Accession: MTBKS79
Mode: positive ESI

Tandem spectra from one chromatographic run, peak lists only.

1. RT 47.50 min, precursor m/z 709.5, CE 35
```text
Masse 579.5 Int. 3
Masse 595.6 Int. 2
Masse 597.0 Int. 43
Masse 597.6 Int. 100
Masse 614.5 Int. 2
Masse 691.4 Int. 4
```

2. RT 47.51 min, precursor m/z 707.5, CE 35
```text
Masse 233.5 Int. 2
Masse 331.4 Int. 2
Masse 359.8 Int. 3
Masse 395.3 Int. 3
Masse 451.4 Int. 3
Masse 509.2 Int. 3
Masse 539.5 Int. 4
Masse 595.5 Int. 100
Masse 689.6 Int. 4
```

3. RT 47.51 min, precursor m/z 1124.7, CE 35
```text
Masse 864.5 Int. 2
Masse 994.6 Int. 6
Masse 995.7 Int. 6
Masse 1037.6 Int. 2
Masse 1038.6 Int. 4
Masse 1065.7 Int. 70
Masse 1066.6 Int. 100
Masse 1095.6 Int. 2
Masse 1096.6 Int. 4
Masse 1105.7 Int. 14
Masse 1106.7 Int. 25
```

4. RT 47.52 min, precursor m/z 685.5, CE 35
```text
Masse 261.4 Int. 15
Masse 315.0 Int. 10
Masse 317.4 Int. 11
Masse 373.2 Int. 7
Masse 415.1 Int. 9
Masse 425.5 Int. 8
Masse 426.1 Int. 18
Masse 435.3 Int. 9
Masse 437.6 Int. 16
Masse 443.2 Int. 9
Masse 451.1 Int. 23
Masse 558.3 Int. 11
Masse 559.5 Int. 15
Masse 572.6 Int. 36
Masse 573.4 Int. 100
Masse 591.5 Int. 9
Masse 641.7 Int. 15
Masse 642.4 Int. 11
Masse 651.4 Int. 28
Masse 653.4 Int. 31
Masse 666.9 Int. 47
Masse 667.5 Int. 7
```

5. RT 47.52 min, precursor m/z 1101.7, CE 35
```text
Masse 339.1 Int. 6
Masse 391.2 Int. 3
Masse 485.3 Int. 24
Masse 486.3 Int. 6
Masse 504.3 Int. 3
Masse 514.3 Int. 3
Masse 598.4 Int. 4
Masse 607.3 Int. 8
Masse 632.4 Int. 4
Masse 647.3 Int. 24
Masse 665.3 Int. 100
Masse 730.5 Int. 2
Masse 745.3 Int. 3
Masse 873.6 Int. 2
Masse 875.2 Int. 3
Masse 891.4 Int. 8
Masse 892.5 Int. 4
Masse 970.3 Int. 5
Masse 988.5 Int. 3
Masse 1043.5 Int. 15
Masse 1073.2 Int. 2
Masse 1083.5 Int. 32
```

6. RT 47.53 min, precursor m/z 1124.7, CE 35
```text
Masse 863.4 Int. 2
Masse 864.6 Int. 2
Masse 898.5 Int. 2
Masse 994.6 Int. 7
Masse 995.6 Int. 7
Masse 1037.7 Int. 3
Masse 1038.7 Int. 4
Masse 1065.7 Int. 100
Masse 1066.7 Int. 93
Masse 1095.6 Int. 4
Masse 1096.8 Int. 3
Masse 1105.6 Int. 22
Masse 1106.7 Int. 24
```

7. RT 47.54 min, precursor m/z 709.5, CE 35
```text
Masse 579.5 Int. 2
Masse 596.9 Int. 25
Masse 597.6 Int. 100
Masse 611.4 Int. 2
Masse 691.5 Int. 2
```

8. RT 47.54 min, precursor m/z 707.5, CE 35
```text
Masse 503.5 Int. 2
Masse 539.5 Int. 2
Masse 559.6 Int. 2
Masse 577.4 Int. 3
Masse 595.5 Int. 100
Masse 613.6 Int. 5
Masse 689.3 Int. 4
```

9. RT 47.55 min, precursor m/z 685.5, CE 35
```text
Masse 241.6 Int. 100
Masse 252.1 Int. 12
Masse 277.2 Int. 12
Masse 366.2 Int. 23
Masse 403.5 Int. 31
Masse 431.4 Int. 77
Masse 441.2 Int. 51
Masse 459.2 Int. 50
Masse 471.9 Int. 29
Masse 487.4 Int. 19
Masse 551.7 Int. 34
Masse 573.4 Int. 57
Masse 599.1 Int. 23
Masse 605.5 Int. 20
Masse 611.3 Int. 96
Masse 621.4 Int. 20
Masse 622.2 Int. 18
Masse 643.8 Int. 22
Masse 649.2 Int. 20
Masse 666.6 Int. 33
Masse 669.5 Int. 26
```

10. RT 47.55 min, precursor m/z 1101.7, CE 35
```text
Masse 339.3 Int. 5
Masse 391.1 Int. 5
Masse 485.2 Int. 22
Masse 486.2 Int. 7
Masse 504.3 Int. 3
Masse 514.3 Int. 3
Masse 598.4 Int. 3
Masse 607.4 Int. 9
Masse 619.3 Int. 3
Masse 632.3 Int. 2
Masse 647.3 Int. 30
Masse 665.3 Int. 100
Masse 745.5 Int. 2
Masse 859.4 Int. 2
Masse 875.5 Int. 2
Masse 891.4 Int. 10
Masse 892.4 Int. 6
Masse 970.6 Int. 5
Masse 988.5 Int. 4
Masse 1043.4 Int. 14
Masse 1073.4 Int. 4
Masse 1083.7 Int. 31
```

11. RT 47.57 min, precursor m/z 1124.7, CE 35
```text
Masse 994.6 Int. 5
Masse 995.6 Int. 7
Masse 1037.7 Int. 2
Masse 1038.6 Int. 5
Masse 1065.6 Int. 56
Masse 1066.6 Int. 100
Masse 1067.7 Int. 2
Masse 1096.8 Int. 4
Masse 1105.7 Int. 10
Masse 1106.7 Int. 26
```

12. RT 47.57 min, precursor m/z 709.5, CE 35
```text
Masse 579.5 Int. 2
Masse 596.9 Int. 19
Masse 597.6 Int. 100
Masse 691.4 Int. 3
```

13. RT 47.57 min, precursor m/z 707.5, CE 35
```text
Masse 503.5 Int. 2
Masse 521.5 Int. 3
Masse 539.5 Int. 2
Masse 594.9 Int. 3
Masse 595.5 Int. 100
Masse 613.6 Int. 6
Masse 689.5 Int. 2
```

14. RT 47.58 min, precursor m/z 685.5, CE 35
```text
Masse 271.0 Int. 28
Masse 369.3 Int. 15
Masse 389.4 Int. 25
Masse 401.5 Int. 57
Masse 421.4 Int. 37
Masse 429.2 Int. 22
Masse 476.5 Int. 9
Masse 502.4 Int. 45
Masse 572.4 Int. 12
Masse 573.4 Int. 45
Masse 587.3 Int. 100
Masse 598.3 Int. 11
Masse 605.3 Int. 9
Masse 611.0 Int. 20
Masse 624.7 Int. 46
Masse 625.5 Int. 15
Masse 626.4 Int. 31
Masse 627.5 Int. 42
Masse 628.6 Int. 10
Masse 646.0 Int. 14
Masse 657.7 Int. 31
Masse 667.3 Int. 32
```

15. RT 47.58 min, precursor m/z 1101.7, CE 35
```text
Masse 339.2 Int. 7
Masse 391.5 Int. 4
Masse 485.3 Int. 33
Masse 486.4 Int. 5
Masse 504.4 Int. 7
Masse 514.3 Int. 4
Masse 598.3 Int. 6
Masse 607.4 Int. 13
Masse 647.3 Int. 35
Masse 665.3 Int. 100
Masse 712.1 Int. 2
Masse 745.3 Int. 5
Masse 834.6 Int. 3
Masse 859.4 Int. 3
Masse 873.6 Int. 3
Masse 891.5 Int. 11
Masse 892.5 Int. 4
Masse 970.6 Int. 7
Masse 988.4 Int. 11
Masse 1043.4 Int. 14
Masse 1073.6 Int. 10
Masse 1083.5 Int. 47
```

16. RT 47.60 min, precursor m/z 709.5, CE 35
```text
Masse 561.5 Int. 2
Masse 597.4 Int. 100
Masse 691.5 Int. 3
```

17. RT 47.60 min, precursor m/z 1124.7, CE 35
```text
Masse 994.6 Int. 5
Masse 995.6 Int. 7
Masse 1037.6 Int. 2
Masse 1038.7 Int. 4
Masse 1065.6 Int. 68
Masse 1066.6 Int. 100
Masse 1095.6 Int. 2
Masse 1096.7 Int. 3
Masse 1105.7 Int. 16
Masse 1106.7 Int. 25
```

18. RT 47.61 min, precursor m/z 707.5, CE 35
```text
Masse 521.5 Int. 3
Masse 577.4 Int. 2
Masse 595.0 Int. 5
Masse 595.6 Int. 100
Masse 613.7 Int. 5
Masse 689.5 Int. 3
```

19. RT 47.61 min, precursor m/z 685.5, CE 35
```text
Masse 256.4 Int. 23
Masse 306.1 Int. 93
Masse 317.1 Int. 21
Masse 335.1 Int. 15
Masse 373.3 Int. 15
Masse 381.4 Int. 36
Masse 439.3 Int. 17
Masse 473.1 Int. 21
Masse 482.3 Int. 12
Masse 513.3 Int. 49
Masse 518.1 Int. 35
Masse 573.2 Int. 41
Masse 587.4 Int. 46
Masse 605.8 Int. 32
Masse 613.5 Int. 39
Masse 622.1 Int. 29
Masse 626.5 Int. 28
Masse 627.4 Int. 21
Masse 642.8 Int. 59
Masse 644.8 Int. 19
Masse 666.6 Int. 100
Masse 667.6 Int. 24
```

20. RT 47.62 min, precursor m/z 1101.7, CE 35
```text
Masse 339.3 Int. 8
Masse 357.4 Int. 3
Masse 372.2 Int. 3
Masse 391.3 Int. 3
Masse 485.4 Int. 20
Masse 486.3 Int. 6
Masse 504.2 Int. 4
Masse 514.1 Int. 3
Masse 598.3 Int. 4
Masse 607.3 Int. 9
Masse 632.3 Int. 4
Masse 647.4 Int. 33
Masse 665.3 Int. 100
Masse 745.7 Int. 3
Masse 875.3 Int. 3
Masse 891.4 Int. 8
Masse 892.3 Int. 5
Masse 970.2 Int. 3
Masse 988.5 Int. 4
Masse 1043.5 Int. 16
Masse 1073.6 Int. 3
Masse 1083.6 Int. 30
```

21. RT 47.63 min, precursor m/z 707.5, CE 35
```text
Masse 317.1 Int. 3
Masse 333.6 Int. 3
Masse 369.5 Int. 2
Masse 461.5 Int. 3
Masse 577.8 Int. 4
Masse 595.4 Int. 100
Masse 596.1 Int. 4
Masse 609.5 Int. 5
Masse 613.6 Int. 7
Masse 675.7 Int. 4
Masse 680.5 Int. 3
Masse 689.7 Int. 4
```

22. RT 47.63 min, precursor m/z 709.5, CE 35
```text
Masse 317.3 Int. 2
Masse 541.7 Int. 2
Masse 561.5 Int. 3
Masse 579.4 Int. 3
Masse 595.5 Int. 2
Masse 597.0 Int. 25
Masse 597.6 Int. 100
Masse 691.4 Int. 7
```

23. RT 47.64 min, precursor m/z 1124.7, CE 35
```text
Masse 863.5 Int. 2
Masse 898.5 Int. 2
Masse 994.6 Int. 7
Masse 995.7 Int. 6
Masse 1037.7 Int. 4
Masse 1038.6 Int. 3
Masse 1065.7 Int. 100
Masse 1066.6 Int. 84
Masse 1095.6 Int. 4
Masse 1096.7 Int. 3
Masse 1105.7 Int. 23
Masse 1106.7 Int. 21
```

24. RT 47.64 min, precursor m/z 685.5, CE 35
```text
Masse 201.2 Int. 25
Masse 239.4 Int. 54
Masse 273.0 Int. 26
Masse 299.3 Int. 29
Masse 313.1 Int. 24
Masse 409.5 Int. 24
Masse 414.5 Int. 38
Masse 425.3 Int. 100
Masse 426.4 Int. 89
Masse 432.4 Int. 35
Masse 447.2 Int. 25
Masse 473.4 Int. 18
Masse 573.5 Int. 32
Masse 587.5 Int. 77
Masse 600.4 Int. 81
Masse 605.6 Int. 46
Masse 626.2 Int. 54
Masse 627.7 Int. 41
Masse 637.8 Int. 31
Masse 657.2 Int. 35
Masse 666.7 Int. 18
Masse 668.5 Int. 58
```

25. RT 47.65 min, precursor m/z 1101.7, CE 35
```text
Masse 339.2 Int. 6
Masse 357.2 Int. 3
Masse 391.3 Int. 3
Masse 485.3 Int. 23
Masse 486.3 Int. 8
Masse 504.5 Int. 4
Masse 514.3 Int. 3
Masse 536.1 Int. 3
Masse 607.3 Int. 11
Masse 632.4 Int. 6
Masse 647.3 Int. 34
Masse 665.3 Int. 100
Masse 745.3 Int. 4
Masse 834.5 Int. 3
Masse 891.4 Int. 6
Masse 892.5 Int. 10
Masse 970.5 Int. 8
Masse 988.6 Int. 4
Masse 1043.0 Int. 4
Masse 1043.6 Int. 14
Masse 1073.6 Int. 4
Masse 1083.6 Int. 36
```

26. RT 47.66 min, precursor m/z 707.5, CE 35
```text
Masse 521.5 Int. 3
Masse 539.4 Int. 2
Masse 577.6 Int. 3
Masse 594.9 Int. 3
Masse 595.5 Int. 100
Masse 609.4 Int. 2
Masse 613.6 Int. 5
```

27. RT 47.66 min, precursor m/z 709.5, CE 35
```text
Masse 596.3 Int. 8
Masse 597.5 Int. 100
Masse 691.2 Int. 3
```

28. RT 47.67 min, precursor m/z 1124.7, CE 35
```text
Masse 863.5 Int. 2
Masse 898.6 Int. 2
Masse 994.6 Int. 7
Masse 995.6 Int. 7
Masse 1037.7 Int. 3
Masse 1038.7 Int. 4
Masse 1065.6 Int. 100
Masse 1066.7 Int. 88
Masse 1095.6 Int. 4
Masse 1096.7 Int. 4
Masse 1105.6 Int. 23
Masse 1106.6 Int. 23
```

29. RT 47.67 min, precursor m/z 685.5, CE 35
```text
Masse 261.3 Int. 39
Masse 313.7 Int. 35
Masse 317.4 Int. 41
Masse 351.2 Int. 67
Masse 374.2 Int. 42
Masse 389.3 Int. 44
Masse 412.4 Int. 55
Masse 413.2 Int. 37
Masse 415.1 Int. 33
Masse 426.4 Int. 72
Masse 473.5 Int. 69
Masse 479.3 Int. 26
Masse 523.6 Int. 18
Masse 531.2 Int. 38
Masse 543.5 Int. 46
Masse 557.0 Int. 43
Masse 573.4 Int. 61
Masse 587.5 Int. 21
Masse 605.4 Int. 28
Masse 625.5 Int. 100
Masse 639.4 Int. 23
Masse 666.7 Int. 59
```

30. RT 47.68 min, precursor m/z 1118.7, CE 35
```text
Masse 584.3 Int. 24
Masse 602.7 Int. 24
Masse 655.6 Int. 35
Masse 664.3 Int. 27
Masse 667.3 Int. 35
Masse 705.5 Int. 24
Masse 722.6 Int. 28
Masse 763.8 Int. 25
Masse 782.4 Int. 31
Masse 890.2 Int. 27
Masse 910.8 Int. 24
Masse 945.6 Int. 25
Masse 961.4 Int. 40
Masse 962.6 Int. 100
Masse 988.4 Int. 23
Masse 1008.6 Int. 63
Masse 1075.8 Int. 23
Masse 1088.8 Int. 19
Masse 1089.6 Int. 50
Masse 1091.0 Int. 60
Masse 1091.9 Int. 49
Masse 1101.7 Int. 60
```

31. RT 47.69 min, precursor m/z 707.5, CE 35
```text
Masse 577.5 Int. 5
Masse 595.6 Int. 100
Masse 613.4 Int. 4
Masse 689.6 Int. 3
```

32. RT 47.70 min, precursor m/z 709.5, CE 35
```text
Masse 597.5 Int. 100
Masse 691.4 Int. 3
```

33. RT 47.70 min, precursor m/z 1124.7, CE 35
```text
Masse 863.4 Int. 3
Masse 864.6 Int. 2
Masse 898.5 Int. 2
Masse 994.6 Int. 7
Masse 995.6 Int. 7
Masse 1037.7 Int. 4
Masse 1038.7 Int. 3
Masse 1065.6 Int. 93
Masse 1066.6 Int. 100
Masse 1095.7 Int. 3
Masse 1096.7 Int. 4
Masse 1105.7 Int. 21
Masse 1106.7 Int. 25
```

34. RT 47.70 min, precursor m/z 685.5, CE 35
```text
Masse 195.0 Int. 26
Masse 306.3 Int. 56
Masse 387.4 Int. 56
Masse 464.5 Int. 23
Masse 470.8 Int. 43
Masse 472.5 Int. 58
Masse 473.5 Int. 47
Masse 523.2 Int. 16
Masse 568.3 Int. 58
Masse 572.4 Int. 20
Masse 573.3 Int. 51
Masse 575.4 Int. 30
Masse 602.2 Int. 25
Masse 611.4 Int. 45
Masse 625.3 Int. 66
Masse 626.7 Int. 34
Masse 641.0 Int. 27
Masse 643.0 Int. 50
Masse 649.6 Int. 22
Masse 652.2 Int. 16
Masse 657.5 Int. 62
Masse 667.0 Int. 100
```

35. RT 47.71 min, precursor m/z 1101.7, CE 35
```text
Masse 339.2 Int. 7
Masse 391.1 Int. 3
Masse 485.3 Int. 19
Masse 486.4 Int. 6
Masse 504.2 Int. 10
Masse 514.3 Int. 3
Masse 536.1 Int. 3
Masse 598.3 Int. 4
Masse 607.3 Int. 10
Masse 619.3 Int. 4
Masse 632.4 Int. 3
Masse 647.3 Int. 28
Masse 665.2 Int. 100
Masse 745.3 Int. 4
Masse 875.4 Int. 3
Masse 891.4 Int. 6
Masse 892.5 Int. 5
Masse 970.4 Int. 9
Masse 988.5 Int. 3
Masse 1043.5 Int. 18
Masse 1073.6 Int. 5
Masse 1083.6 Int. 38
```

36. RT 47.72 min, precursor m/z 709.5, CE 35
```text
Masse 597.4 Int. 100
Masse 691.5 Int. 2
```

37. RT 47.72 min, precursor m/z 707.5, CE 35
```text
Masse 521.5 Int. 2
Masse 595.5 Int. 100
Masse 613.6 Int. 5
Masse 689.5 Int. 3
```

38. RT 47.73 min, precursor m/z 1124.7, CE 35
```text
Masse 863.5 Int. 3
Masse 994.6 Int. 9
Masse 995.7 Int. 5
Masse 1037.7 Int. 3
Masse 1038.6 Int. 3
Masse 1065.7 Int. 100
Masse 1066.6 Int. 81
Masse 1095.6 Int. 4
Masse 1096.7 Int. 3
Masse 1105.7 Int. 24
Masse 1106.7 Int. 21
```

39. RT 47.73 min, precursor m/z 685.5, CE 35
```text
Masse 211.2 Int. 19
Masse 262.4 Int. 15
Masse 279.2 Int. 17
Masse 303.4 Int. 34
Masse 312.0 Int. 17
Masse 317.4 Int. 15
Masse 347.4 Int. 40
Masse 372.9 Int. 17
Masse 387.4 Int. 20
Masse 390.3 Int. 17
Masse 413.0 Int. 48
Masse 473.4 Int. 34
Masse 559.2 Int. 17
Masse 573.3 Int. 100
Masse 583.4 Int. 14
Masse 587.7 Int. 32
Masse 627.3 Int. 82
Masse 649.1 Int. 32
Masse 653.5 Int. 67
Masse 657.4 Int. 28
Masse 666.9 Int. 21
Masse 667.7 Int. 26
```

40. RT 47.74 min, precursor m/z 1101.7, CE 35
```text
Masse 339.2 Int. 5
Masse 372.3 Int. 4
Masse 485.3 Int. 23
Masse 486.2 Int. 7
Masse 504.0 Int. 2
Masse 514.2 Int. 3
Masse 535.3 Int. 2
Masse 607.3 Int. 13
Masse 632.3 Int. 3
Masse 637.2 Int. 3
Masse 647.3 Int. 35
Masse 664.8 Int. 11
Masse 665.4 Int. 100
Masse 778.4 Int. 2
Masse 833.6 Int. 2
Masse 891.4 Int. 9
Masse 892.4 Int. 7
Masse 970.4 Int. 7
Masse 988.3 Int. 6
Masse 1043.5 Int. 20
Masse 1073.6 Int. 5
Masse 1083.5 Int. 37
```

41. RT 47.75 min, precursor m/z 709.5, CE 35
```text
Masse 596.5 Int. 10
Masse 597.6 Int. 100
Masse 691.2 Int. 5
```

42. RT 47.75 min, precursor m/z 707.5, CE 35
```text
Masse 451.2 Int. 2
Masse 503.4 Int. 3
Masse 521.4 Int. 4
Masse 573.5 Int. 2
Masse 595.5 Int. 100
Masse 613.4 Int. 6
Masse 675.3 Int. 3
```

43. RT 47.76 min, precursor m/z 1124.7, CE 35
```text
Masse 994.6 Int. 6
Masse 995.6 Int. 7
Masse 1037.7 Int. 2
Masse 1038.6 Int. 4
Masse 1065.7 Int. 68
Masse 1066.6 Int. 100
Masse 1095.6 Int. 2
Masse 1096.7 Int. 4
Masse 1105.7 Int. 15
Masse 1106.7 Int. 26
```

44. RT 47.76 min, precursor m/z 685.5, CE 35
```text
Masse 245.2 Int. 9
Masse 256.3 Int. 9
Masse 317.2 Int. 46
Masse 333.4 Int. 13
Masse 377.8 Int. 51
Masse 397.5 Int. 37
Masse 412.4 Int. 6
Masse 430.0 Int. 10
Masse 431.5 Int. 32
Masse 447.4 Int. 48
Masse 449.4 Int. 18
Masse 474.9 Int. 51
Masse 571.4 Int. 17
Masse 573.5 Int. 100
Masse 587.5 Int. 91
Masse 591.7 Int. 21
Masse 599.3 Int. 23
Masse 605.6 Int. 17
Masse 625.8 Int. 13
Masse 626.8 Int. 16
Masse 655.3 Int. 8
Masse 667.5 Int. 20
```

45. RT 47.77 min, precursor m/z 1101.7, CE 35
```text
Masse 339.3 Int. 7
Masse 357.2 Int. 2
Masse 372.3 Int. 3
Masse 391.3 Int. 2
Masse 485.3 Int. 21
Masse 486.3 Int. 9
Masse 504.2 Int. 2
Masse 514.4 Int. 2
Masse 536.2 Int. 3
Masse 598.3 Int. 4
Masse 607.2 Int. 8
Masse 632.3 Int. 3
Masse 647.3 Int. 32
Masse 665.3 Int. 100
Masse 745.3 Int. 4
Masse 778.4 Int. 2
Masse 891.2 Int. 9
Masse 892.3 Int. 6
Masse 970.4 Int. 6
Masse 988.5 Int. 3
Masse 1043.5 Int. 17
Masse 1083.7 Int. 29
```

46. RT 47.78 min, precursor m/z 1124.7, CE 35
```text
Masse 864.5 Int. 2
Masse 994.6 Int. 7
Masse 995.7 Int. 7
Masse 1037.7 Int. 3
Masse 1038.7 Int. 4
Masse 1065.7 Int. 89
Masse 1066.7 Int. 100
Masse 1095.6 Int. 3
Masse 1096.7 Int. 3
Masse 1105.8 Int. 26
Masse 1106.7 Int. 22
```

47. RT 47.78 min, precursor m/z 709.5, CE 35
```text
Masse 248.5 Int. 3
Masse 375.4 Int. 2
Masse 426.2 Int. 2
Masse 485.6 Int. 3
Masse 579.5 Int. 3
Masse 595.8 Int. 6
Masse 596.6 Int. 32
Masse 597.5 Int. 100
Masse 611.2 Int. 3
Masse 615.6 Int. 3
Masse 691.4 Int. 2
```

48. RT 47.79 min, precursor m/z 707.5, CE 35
```text
Masse 451.3 Int. 3
Masse 521.4 Int. 3
Masse 539.6 Int. 3
Masse 577.4 Int. 2
Masse 595.5 Int. 100
Masse 613.4 Int. 6
Masse 689.2 Int. 2
```

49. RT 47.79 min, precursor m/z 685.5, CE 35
```text
Masse 317.3 Int. 61
Masse 374.2 Int. 26
Masse 394.4 Int. 16
Masse 419.3 Int. 8
Masse 446.5 Int. 44
Masse 522.5 Int. 8
Masse 541.8 Int. 15
Masse 568.2 Int. 18
Masse 573.3 Int. 100
Masse 587.4 Int. 17
Masse 593.0 Int. 22
Masse 605.5 Int. 18
Masse 613.3 Int. 24
Masse 619.5 Int. 22
Masse 624.4 Int. 42
Masse 625.3 Int. 10
Masse 643.2 Int. 17
Masse 653.4 Int. 34
Masse 655.4 Int. 10
Masse 666.6 Int. 12
Masse 667.5 Int. 25
Masse 685.5 Int. 10
```

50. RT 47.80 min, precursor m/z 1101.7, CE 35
```text
Masse 339.2 Int. 7
Masse 391.2 Int. 3
Masse 485.3 Int. 18
Masse 486.4 Int. 9
Masse 504.2 Int. 5
Masse 598.3 Int. 3
Masse 607.4 Int. 9
Masse 632.2 Int. 3
Masse 637.4 Int. 2
Masse 647.3 Int. 30
Masse 665.4 Int. 100
Masse 745.3 Int. 4
Masse 834.4 Int. 3
Masse 859.2 Int. 2
Masse 875.3 Int. 2
Masse 891.4 Int. 8
Masse 892.3 Int. 3
Masse 970.5 Int. 6
Masse 988.4 Int. 4
Masse 1043.6 Int. 14
Masse 1073.6 Int. 5
Masse 1083.7 Int. 32
```

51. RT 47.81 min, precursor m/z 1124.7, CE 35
```text
Masse 863.5 Int. 3
Masse 994.6 Int. 7
Masse 995.7 Int. 7
Masse 1037.7 Int. 3
Masse 1038.6 Int. 3
Masse 1065.7 Int. 97
Masse 1066.6 Int. 100
Masse 1095.6 Int. 3
Masse 1096.7 Int. 4
Masse 1105.6 Int. 22
Masse 1106.7 Int. 26
```

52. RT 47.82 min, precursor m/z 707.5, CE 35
```text
Masse 335.2 Int. 2
Masse 377.5 Int. 2
Masse 511.3 Int. 2
Masse 539.5 Int. 5
Masse 573.5 Int. 3
Masse 595.5 Int. 100
Masse 613.6 Int. 9
Masse 627.5 Int. 3
Masse 675.9 Int. 4
Masse 689.2 Int. 3
```

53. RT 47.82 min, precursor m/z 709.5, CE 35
```text
Masse 579.5 Int. 3
Masse 595.8 Int. 2
Masse 596.7 Int. 13
Masse 597.5 Int. 100
Masse 691.5 Int. 4
```

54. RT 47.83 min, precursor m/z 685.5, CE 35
```text
Masse 244.1 Int. 9
Masse 317.1 Int. 17
Masse 331.3 Int. 13
Masse 373.5 Int. 8
Masse 394.3 Int. 11
Masse 405.1 Int. 9
Masse 412.2 Int. 8
Masse 425.2 Int. 7
Masse 441.9 Int. 31
Masse 463.6 Int. 7
Masse 465.3 Int. 44
Masse 471.3 Int. 19
Masse 491.9 Int. 47
Masse 538.6 Int. 28
Masse 573.5 Int. 100
Masse 587.6 Int. 5
Masse 625.2 Int. 34
Masse 626.5 Int. 23
Masse 627.5 Int. 42
Masse 640.4 Int. 9
Masse 643.0 Int. 12
```

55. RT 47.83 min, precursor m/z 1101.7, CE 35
```text
Masse 339.2 Int. 5
Masse 372.3 Int. 2
Masse 485.4 Int. 17
Masse 486.3 Int. 7
Masse 504.4 Int. 4
Masse 598.4 Int. 2
Masse 607.3 Int. 9
Masse 632.4 Int. 4
Masse 647.3 Int. 30
Masse 665.4 Int. 100
Masse 745.3 Int. 2
Masse 834.4 Int. 3
Masse 859.5 Int. 3
Masse 873.5 Int. 2
Masse 891.4 Int. 6
Masse 892.4 Int. 8
Masse 970.5 Int. 5
Masse 988.4 Int. 5
Masse 1043.0 Int. 3
Masse 1043.6 Int. 17
Masse 1073.5 Int. 3
Masse 1083.5 Int. 30
```

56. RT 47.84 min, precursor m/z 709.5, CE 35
```text
Masse 317.3 Int. 3
Masse 579.4 Int. 4
Masse 596.9 Int. 14
Masse 597.6 Int. 100
Masse 691.4 Int. 2
```

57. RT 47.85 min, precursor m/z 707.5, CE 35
```text
Masse 559.4 Int. 2
Masse 595.5 Int. 100
Masse 613.5 Int. 4
Masse 689.4 Int. 2
```

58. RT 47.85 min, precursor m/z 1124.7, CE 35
```text
Masse 863.5 Int. 3
Masse 994.6 Int. 6
Masse 995.6 Int. 7
Masse 1037.7 Int. 3
Masse 1038.7 Int. 4
Masse 1065.7 Int. 70
Masse 1066.6 Int. 100
Masse 1095.6 Int. 3
Masse 1096.7 Int. 5
Masse 1105.6 Int. 17
Masse 1106.6 Int. 29
```

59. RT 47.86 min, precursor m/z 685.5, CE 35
```text
Masse 237.2 Int. 28
Masse 331.5 Int. 35
Masse 337.3 Int. 14
Masse 349.5 Int. 16
Masse 392.6 Int. 20
Masse 405.3 Int. 18
Masse 421.4 Int. 49
Masse 425.5 Int. 18
Masse 441.4 Int. 17
Masse 446.5 Int. 21
Masse 478.2 Int. 33
Masse 485.6 Int. 16
Masse 573.4 Int. 100
Masse 587.6 Int. 61
Masse 598.2 Int. 17
Masse 614.0 Int. 14
Masse 621.6 Int. 28
Masse 625.2 Int. 63
Masse 627.6 Int. 82
Masse 655.4 Int. 14
Masse 663.1 Int. 23
Masse 667.3 Int. 79
```

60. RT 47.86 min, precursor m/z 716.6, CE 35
```text
Masse 314.4 Int. 47
Masse 357.6 Int. 31
Masse 433.2 Int. 29
Masse 466.3 Int. 76
Masse 491.4 Int. 72
Masse 504.2 Int. 31
Masse 508.2 Int. 27
Masse 519.6 Int. 54
Masse 556.3 Int. 44
Masse 586.7 Int. 47
Masse 604.1 Int. 56
Masse 604.8 Int. 28
Masse 618.3 Int. 67
Masse 628.4 Int. 30
Masse 674.0 Int. 50
Masse 697.2 Int. 100
```
